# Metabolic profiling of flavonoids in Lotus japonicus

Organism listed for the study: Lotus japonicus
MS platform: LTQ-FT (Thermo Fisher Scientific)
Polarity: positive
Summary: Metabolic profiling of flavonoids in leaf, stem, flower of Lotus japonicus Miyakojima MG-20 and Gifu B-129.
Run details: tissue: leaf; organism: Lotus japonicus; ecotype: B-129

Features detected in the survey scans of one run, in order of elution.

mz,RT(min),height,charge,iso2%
1283.126,45.16,1.2e4,-,-
1282.963,45.16,1.1e4,-,-
1140.559,45.16,1.1e4,-,-
1338.655,45.18,1.1e4,-,-
1283.505,45.18,7.9e3,-,-
309.998,45.20,2.4e4,-,-
308.000,45.20,2.2e4,-,-
1233.082,45.20,1.3e4,-,-
1232.087,45.20,1.1e4,-,-
1466.382,45.20,8.7e3,-,-
235.180,45.21,2.8e4,-,-
1100.042,45.21,1.2e4,-,-
1399.781,45.21,9.9e3,-,-
1185.740,45.21,9.2e3,-,-
983.360,45.21,8.7e3,-,-
1340.264,45.21,8.4e3,-,-
1140.599,45.23,9.1e3,-,-
249.206,45.25,1.8e4,-,-
1028.103,45.25,1.2e4,-,-
1232.964,45.25,1.1e4,-,-
983.535,45.25,8.6e3,-,-
1140.522,45.27,9.7e3,-,-
1101.006,45.27,8.1e3,-,-
854.437,45.28,8.4e3,-,-
1062.109,45.30,1.2e4,-,-
1077.156,45.30,1.0e4,-,-
1028.288,45.30,1.0e4,-,-
942.304,45.30,9.3e3,-,-
1101.650,45.30,8.6e3,-,-
1028.012,45.30,8.1e3,-,-
1140.856,45.31,9.8e3,-,-
945.505,45.33,1.2e4,1,-
1133.346,45.33,9.1e3,-,-
1075.344,45.35,1.2e4,1,-
753.312,45.37,7.6e3,-,-
1338.786,45.38,1.1e4,-,-
983.405,45.40,1.4e4,-,-
665.282,45.40,8.6e3,-,-
1190.435,45.40,8.4e3,-,-
904.732,45.42,1.4e4,-,-
